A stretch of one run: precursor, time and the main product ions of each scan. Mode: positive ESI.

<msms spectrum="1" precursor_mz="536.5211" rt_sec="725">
<peakList>
<peak mz="170.017" intensity="7.3"/>
<peak mz="186.052" intensity="7.7"/>
<peak mz="226.948" intensity="12.7"/>
<peak mz="250.252" intensity="15.1"/>
<peak mz="262.254" intensity="100.0"/>
<peak mz="263.254" intensity="23.3"/>
<peak mz="264.267" intensity="11.0"/>
<peak mz="265.964" intensity="21.5"/>
<peak mz="280.265" intensity="23.4"/>
<peak mz="282.274" intensity="9.7"/>
<peak mz="366.133" intensity="14.1"/>
<peak mz="386.716" intensity="7.8"/>
<peak mz="500.480" intensity="21.5"/>
<peak mz="501.490" intensity="11.0"/>
<peak mz="518.154" intensity="8.2"/>
<peak mz="518.494" intensity="82.8"/>
<peak mz="519.497" intensity="59.8"/>
<peak mz="534.346" intensity="9.1"/>
</peakList>
</msms>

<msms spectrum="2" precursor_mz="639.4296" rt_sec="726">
<peakList>
<peak mz="113.056" intensity="38.8"/>
<peak mz="120.988" intensity="41.7"/>
<peak mz="122.100" intensity="48.2"/>
<peak mz="155.109" intensity="38.8"/>
<peak mz="200.062" intensity="43.2"/>
<peak mz="227.955" intensity="39.6"/>
<peak mz="228.132" intensity="42.4"/>
<peak mz="247.205" intensity="37.4"/>
<peak mz="265.973" intensity="59.7"/>
<peak mz="297.003" intensity="38.1"/>
<peak mz="375.209" intensity="45.3"/>
<peak mz="428.750" intensity="37.4"/>
<peak mz="569.315" intensity="100.0"/>
<peak mz="570.315" intensity="46.1"/>
<peak mz="572.536" intensity="47.5"/>
<peak mz="573.412" intensity="43.2"/>
<peak mz="604.434" intensity="42.4"/>
<peak mz="637.444" intensity="46.8"/>
</peakList>
</msms>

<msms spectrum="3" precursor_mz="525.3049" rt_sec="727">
<peakList>
<peak mz="216.921" intensity="69.7"/>
<peak mz="220.170" intensity="60.5"/>
<peak mz="226.967" intensity="60.5"/>
<peak mz="241.078" intensity="60.5"/>
<peak mz="265.959" intensity="68.4"/>
<peak mz="325.678" intensity="61.9"/>
<peak mz="349.121" intensity="59.2"/>
<peak mz="355.739" intensity="59.2"/>
<peak mz="396.210" intensity="61.9"/>
<peak mz="434.387" intensity="80.3"/>
<peak mz="465.282" intensity="67.1"/>
<peak mz="522.251" intensity="100.0"/>
<peak mz="522.515" intensity="67.1"/>
<peak mz="522.589" intensity="85.6"/>
<peak mz="523.179" intensity="67.1"/>
<peak mz="523.299" intensity="60.5"/>
<peak mz="523.352" intensity="69.7"/>
<peak mz="523.612" intensity="72.4"/>
</peakList>
</msms>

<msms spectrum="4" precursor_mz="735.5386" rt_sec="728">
<peakList>
<peak mz="149.020" intensity="8.9"/>
<peak mz="159.093" intensity="7.2"/>
<peak mz="184.073" intensity="16.4"/>
<peak mz="226.955" intensity="12.9"/>
<peak mz="231.065" intensity="7.3"/>
<peak mz="262.869" intensity="8.0"/>
<peak mz="304.207" intensity="9.3"/>
<peak mz="304.964" intensity="7.9"/>
<peak mz="319.219" intensity="7.0"/>
<peak mz="341.306" intensity="7.0"/>
<peak mz="362.282" intensity="7.2"/>
<peak mz="367.169" intensity="7.2"/>
<peak mz="667.526" intensity="100.0"/>
<peak mz="668.532" intensity="39.0"/>
<peak mz="669.536" intensity="14.2"/>
<peak mz="698.169" intensity="7.9"/>
<peak mz="731.828" intensity="9.2"/>
<peak mz="733.436" intensity="20.2"/>
</peakList>
</msms>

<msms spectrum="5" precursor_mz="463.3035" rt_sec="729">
<peakList>
<peak mz="135.005" intensity="10.4"/>
<peak mz="170.087" intensity="10.8"/>
<peak mz="175.917" intensity="9.0"/>
<peak mz="260.877" intensity="8.8"/>
<peak mz="261.153" intensity="11.0"/>
<peak mz="263.086" intensity="9.6"/>
<peak mz="297.170" intensity="11.4"/>
<peak mz="315.285" intensity="10.8"/>
<peak mz="393.206" intensity="17.7"/>
<peak mz="394.200" intensity="9.6"/>
<peak mz="394.232" intensity="10.2"/>
<peak mz="399.276" intensity="10.0"/>
<peak mz="416.358" intensity="10.2"/>
<peak mz="420.305" intensity="9.0"/>
<peak mz="446.751" intensity="10.2"/>
<peak mz="460.282" intensity="10.4"/>
<peak mz="461.248" intensity="10.4"/>
<peak mz="463.301" intensity="100.0"/>
</peakList>
</msms>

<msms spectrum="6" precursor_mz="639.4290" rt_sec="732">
<peakList>
<peak mz="135.005" intensity="37.8"/>
<peak mz="158.960" intensity="31.4"/>
<peak mz="174.940" intensity="39.1"/>
<peak mz="214.117" intensity="35.9"/>
<peak mz="226.950" intensity="39.8"/>
<peak mz="253.130" intensity="37.8"/>
<peak mz="283.172" intensity="41.7"/>
<peak mz="290.161" intensity="42.3"/>
<peak mz="311.296" intensity="32.1"/>
<peak mz="349.389" intensity="32.7"/>
<peak mz="383.148" intensity="34.6"/>
<peak mz="565.872" intensity="36.5"/>
<peak mz="567.482" intensity="37.2"/>
<peak mz="569.319" intensity="100.0"/>
<peak mz="591.358" intensity="33.3"/>
<peak mz="595.856" intensity="32.7"/>
<peak mz="602.880" intensity="39.1"/>
<peak mz="604.380" intensity="33.3"/>
</peakList>
</msms>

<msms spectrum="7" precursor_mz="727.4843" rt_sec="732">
<peakList>
<peak mz="178.991" intensity="65.4"/>
<peak mz="226.959" intensity="76.6"/>
<peak mz="383.199" intensity="56.8"/>
<peak mz="387.138" intensity="56.8"/>
<peak mz="389.153" intensity="66.7"/>
<peak mz="461.360" intensity="66.7"/>
<peak mz="513.274" intensity="81.5"/>
<peak mz="522.942" intensity="58.0"/>
<peak mz="579.560" intensity="56.8"/>
<peak mz="641.327" intensity="59.3"/>
<peak mz="684.596" intensity="61.7"/>
<peak mz="685.438" intensity="100.0"/>
<peak mz="686.424" intensity="79.0"/>
<peak mz="686.841" intensity="65.4"/>
<peak mz="687.441" intensity="65.4"/>
<peak mz="712.680" intensity="74.1"/>
<peak mz="723.561" intensity="60.5"/>
<peak mz="725.584" intensity="64.2"/>
</peakList>
</msms>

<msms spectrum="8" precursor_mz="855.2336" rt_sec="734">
<peakList>
<peak mz="158.968" intensity="34.9"/>
<peak mz="209.047" intensity="41.0"/>
<peak mz="226.949" intensity="55.9"/>
<peak mz="249.079" intensity="36.9"/>
<peak mz="285.012" intensity="39.5"/>
<peak mz="311.928" intensity="52.8"/>
<peak mz="355.073" intensity="46.6"/>
<peak mz="356.071" intensity="62.0"/>
<peak mz="357.061" intensity="57.9"/>
<peak mz="359.067" intensity="32.3"/>
<peak mz="362.927" intensity="31.8"/>
<peak mz="371.097" intensity="100.0"/>
<peak mz="372.097" intensity="54.9"/>
<peak mz="373.095" intensity="44.1"/>
<peak mz="446.122" intensity="55.9"/>
<peak mz="572.397" intensity="30.8"/>
<peak mz="852.558" intensity="34.4"/>
<peak mz="853.578" intensity="31.3"/>
</peakList>
</msms>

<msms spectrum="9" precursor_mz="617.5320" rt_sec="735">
<peakList>
<peak mz="145.102" intensity="22.9"/>
<peak mz="222.188" intensity="19.3"/>
<peak mz="226.949" intensity="19.3"/>
<peak mz="236.236" intensity="23.9"/>
<peak mz="280.257" intensity="29.4"/>
<peak mz="318.164" intensity="19.3"/>
<peak mz="338.267" intensity="19.7"/>
<peak mz="363.006" intensity="20.2"/>
<peak mz="397.224" intensity="18.8"/>
<peak mz="421.726" intensity="21.1"/>
<peak mz="430.936" intensity="18.4"/>
<peak mz="445.302" intensity="20.2"/>
<peak mz="451.389" intensity="22.0"/>
<peak mz="556.521" intensity="23.4"/>
<peak mz="578.487" intensity="18.8"/>
<peak mz="601.508" intensity="25.2"/>
<peak mz="602.581" intensity="38.1"/>
<peak mz="615.498" intensity="100.0"/>
</peakList>
</msms>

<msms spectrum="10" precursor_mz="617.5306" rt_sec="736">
<peakList>
<peak mz="158.961" intensity="26.0"/>
<peak mz="229.975" intensity="21.1"/>
<peak mz="236.239" intensity="39.4"/>
<peak mz="254.243" intensity="22.0"/>
<peak mz="262.251" intensity="21.1"/>
<peak mz="264.268" intensity="31.3"/>
<peak mz="303.230" intensity="23.2"/>
<peak mz="313.272" intensity="24.4"/>
<peak mz="351.243" intensity="20.3"/>
<peak mz="353.200" intensity="21.1"/>
<peak mz="415.037" intensity="19.1"/>
<peak mz="423.272" intensity="28.1"/>
<peak mz="476.272" intensity="19.5"/>
<peak mz="482.200" intensity="17.9"/>
<peak mz="602.580" intensity="31.3"/>
<peak mz="615.329" intensity="28.9"/>
<peak mz="615.500" intensity="100.0"/>
<peak mz="615.593" intensity="22.0"/>
</peakList>
</msms>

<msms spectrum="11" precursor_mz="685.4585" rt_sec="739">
<peakList>
<peak mz="160.971" intensity="11.0"/>
<peak mz="161.132" intensity="12.1"/>
<peak mz="186.076" intensity="12.3"/>
<peak mz="207.030" intensity="11.7"/>
<peak mz="265.959" intensity="14.8"/>
<peak mz="294.993" intensity="12.5"/>
<peak mz="299.242" intensity="12.7"/>
<peak mz="343.987" intensity="9.8"/>
<peak mz="353.274" intensity="11.7"/>
<peak mz="427.058" intensity="10.4"/>
<peak mz="498.601" intensity="11.5"/>
<peak mz="539.744" intensity="9.8"/>
<peak mz="597.328" intensity="12.3"/>
<peak mz="681.216" intensity="14.6"/>
<peak mz="681.423" intensity="10.0"/>
<peak mz="682.572" intensity="11.2"/>
<peak mz="683.434" intensity="100.0"/>
<peak mz="683.499" intensity="17.3"/>
</peakList>
</msms>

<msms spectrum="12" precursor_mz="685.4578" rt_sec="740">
<peakList>
<peak mz="95.089" intensity="7.0"/>
<peak mz="244.118" intensity="6.6"/>
<peak mz="281.056" intensity="7.5"/>
<peak mz="294.942" intensity="6.4"/>
<peak mz="325.983" intensity="6.4"/>
<peak mz="343.018" intensity="6.5"/>
<peak mz="359.028" intensity="6.5"/>
<peak mz="445.398" intensity="7.4"/>
<peak mz="479.935" intensity="6.2"/>
<peak mz="573.397" intensity="6.4"/>
<peak mz="617.511" intensity="9.1"/>
<peak mz="618.523" intensity="6.6"/>
<peak mz="635.209" intensity="8.3"/>
<peak mz="681.076" intensity="6.9"/>
<peak mz="682.380" intensity="6.4"/>
<peak mz="682.685" intensity="6.6"/>
<peak mz="683.432" intensity="100.0"/>
<peak mz="683.594" intensity="7.8"/>
</peakList>
</msms>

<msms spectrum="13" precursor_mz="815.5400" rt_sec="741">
<peakList>
<peak mz="112.016" intensity="72.3"/>
<peak mz="184.074" intensity="61.5"/>
<peak mz="231.943" intensity="68.7"/>
<peak mz="270.982" intensity="72.3"/>
<peak mz="295.225" intensity="68.7"/>
<peak mz="357.068" intensity="56.6"/>
<peak mz="367.256" intensity="69.9"/>
<peak mz="396.198" intensity="80.7"/>
<peak mz="406.127" intensity="60.3"/>
<peak mz="406.950" intensity="61.5"/>
<peak mz="463.229" intensity="57.8"/>
<peak mz="481.230" intensity="74.7"/>
<peak mz="547.458" intensity="59.1"/>
<peak mz="750.380" intensity="77.1"/>
<peak mz="813.459" intensity="59.1"/>
<peak mz="813.628" intensity="96.4"/>
<peak mz="813.671" intensity="57.8"/>
<peak mz="813.711" intensity="100.0"/>
</peakList>
</msms>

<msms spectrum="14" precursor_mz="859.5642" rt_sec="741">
<peakList>
<peak mz="95.085" intensity="91.2"/>
<peak mz="184.073" intensity="91.2"/>
<peak mz="197.079" intensity="94.7"/>
<peak mz="215.175" intensity="89.4"/>
<peak mz="222.957" intensity="80.7"/>
<peak mz="263.137" intensity="98.2"/>
<peak mz="313.043" intensity="84.2"/>
<peak mz="321.052" intensity="84.2"/>
<peak mz="345.206" intensity="80.7"/>
<peak mz="362.934" intensity="87.7"/>
<peak mz="379.930" intensity="96.5"/>
<peak mz="391.361" intensity="89.4"/>
<peak mz="650.265" intensity="84.2"/>
<peak mz="667.587" intensity="100.0"/>
<peak mz="669.603" intensity="96.5"/>
<peak mz="761.616" intensity="96.5"/>
<peak mz="856.613" intensity="82.4"/>
<peak mz="857.195" intensity="98.2"/>
</peakList>
</msms>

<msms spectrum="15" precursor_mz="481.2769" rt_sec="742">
<peakList>
<peak mz="121.067" intensity="30.7"/>
<peak mz="210.121" intensity="42.9"/>
<peak mz="211.030" intensity="29.1"/>
<peak mz="326.342" intensity="31.7"/>
<peak mz="332.920" intensity="30.2"/>
<peak mz="345.236" intensity="26.5"/>
<peak mz="373.239" intensity="25.4"/>
<peak mz="377.093" intensity="28.1"/>
<peak mz="395.129" intensity="30.2"/>
<peak mz="412.159" intensity="27.0"/>
<peak mz="420.191" intensity="28.1"/>
<peak mz="420.248" intensity="32.3"/>
<peak mz="436.479" intensity="28.6"/>
<peak mz="441.298" intensity="100.0"/>
<peak mz="442.307" intensity="35.5"/>
<peak mz="478.284" intensity="28.6"/>
<peak mz="479.297" intensity="29.6"/>
<peak mz="479.368" intensity="27.5"/>
</peakList>
</msms>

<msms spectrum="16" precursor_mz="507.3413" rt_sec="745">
<peakList>
<peak mz="155.064" intensity="31.8"/>
<peak mz="226.956" intensity="35.9"/>
<peak mz="236.895" intensity="30.6"/>
<peak mz="244.127" intensity="31.8"/>
<peak mz="256.955" intensity="35.3"/>
<peak mz="300.155" intensity="34.7"/>
<peak mz="304.973" intensity="28.2"/>
<peak mz="331.173" intensity="28.8"/>
<peak mz="355.285" intensity="28.8"/>
<peak mz="437.238" intensity="100.0"/>
<peak mz="443.955" intensity="35.3"/>
<peak mz="464.398" intensity="32.4"/>
<peak mz="503.977" intensity="28.8"/>
<peak mz="504.293" intensity="30.6"/>
<peak mz="505.226" intensity="38.3"/>
<peak mz="505.292" intensity="29.4"/>
<peak mz="505.341" intensity="30.0"/>
<peak mz="505.833" intensity="51.2"/>
</peakList>
</msms>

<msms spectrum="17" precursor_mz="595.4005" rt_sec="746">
<peakList>
<peak mz="226.949" intensity="31.1"/>
<peak mz="236.960" intensity="31.5"/>
<peak mz="324.021" intensity="26.7"/>
<peak mz="362.942" intensity="22.3"/>
<peak mz="378.671" intensity="22.8"/>
<peak mz="421.199" intensity="26.7"/>
<peak mz="444.068" intensity="26.2"/>
<peak mz="456.841" intensity="23.3"/>
<peak mz="509.271" intensity="22.8"/>
<peak mz="511.293" intensity="33.0"/>
<peak mz="525.290" intensity="100.0"/>
<peak mz="526.284" intensity="37.9"/>
<peak mz="527.294" intensity="27.7"/>
<peak mz="547.332" intensity="26.2"/>
<peak mz="572.964" intensity="25.7"/>
<peak mz="593.270" intensity="29.6"/>
<peak mz="593.404" intensity="31.5"/>
<peak mz="593.881" intensity="22.3"/>
</peakList>
</msms>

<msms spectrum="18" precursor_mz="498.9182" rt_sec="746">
<peakList>
<peak mz="129.995" intensity="11.2"/>
<peak mz="158.964" intensity="14.9"/>
<peak mz="175.016" intensity="10.2"/>
<peak mz="183.116" intensity="12.1"/>
<peak mz="226.951" intensity="100.0"/>
<peak mz="227.952" intensity="9.5"/>
<peak mz="294.944" intensity="9.5"/>
<peak mz="303.102" intensity="17.1"/>
<peak mz="315.169" intensity="7.9"/>
<peak mz="360.864" intensity="11.6"/>
<peak mz="362.930" intensity="15.4"/>
<peak mz="364.076" intensity="9.0"/>
<peak mz="430.913" intensity="14.2"/>
<peak mz="455.308" intensity="14.3"/>
<peak mz="456.312" intensity="9.0"/>
<peak mz="457.236" intensity="8.6"/>
<peak mz="477.962" intensity="11.2"/>
<peak mz="497.247" intensity="16.9"/>
</peakList>
</msms>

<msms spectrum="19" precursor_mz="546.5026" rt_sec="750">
<peakList>
<peak mz="133.094" intensity="23.4"/>
<peak mz="226.944" intensity="23.4"/>
<peak mz="249.029" intensity="17.2"/>
<peak mz="266.031" intensity="22.2"/>
<peak mz="281.217" intensity="17.2"/>
<peak mz="303.140" intensity="30.1"/>
<peak mz="344.032" intensity="20.5"/>
<peak mz="386.337" intensity="19.3"/>
<peak mz="416.696" intensity="19.7"/>
<peak mz="433.256" intensity="24.7"/>
<peak mz="477.915" intensity="18.8"/>
<peak mz="481.266" intensity="100.0"/>
<peak mz="482.263" intensity="42.7"/>
<peak mz="503.258" intensity="25.1"/>
<peak mz="530.380" intensity="23.4"/>
<peak mz="543.314" intensity="18.4"/>
<peak mz="544.317" intensity="25.5"/>
<peak mz="544.827" intensity="24.7"/>
</peakList>
</msms>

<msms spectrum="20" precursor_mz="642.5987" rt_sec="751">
<peakList>
<peak mz="155.808" intensity="11.3"/>
<peak mz="160.976" intensity="10.7"/>
<peak mz="175.008" intensity="14.2"/>
<peak mz="209.041" intensity="11.7"/>
<peak mz="243.118" intensity="11.1"/>
<peak mz="262.252" intensity="39.8"/>
<peak mz="264.265" intensity="36.5"/>
<peak mz="265.979" intensity="10.9"/>
<peak mz="267.090" intensity="11.5"/>
<peak mz="283.276" intensity="11.3"/>
<peak mz="368.883" intensity="11.9"/>
<peak mz="463.302" intensity="11.5"/>
<peak mz="592.869" intensity="13.3"/>
<peak mz="628.602" intensity="34.7"/>
<peak mz="629.608" intensity="15.4"/>
<peak mz="639.411" intensity="100.0"/>
<peak mz="639.500" intensity="25.7"/>
<peak mz="640.408" intensity="77.0"/>
</peakList>
</msms>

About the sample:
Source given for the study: Homo sapiens
MS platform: maXis
Preparation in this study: Samples extracted with ethyl acetate or methanol; analysed by LC-MS/MS on a maXis qTOF instrument.
Clinical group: cystic fibrosis
Extract: ethyl acetate
Dataset: Lung cysticFibrosis tandemMS
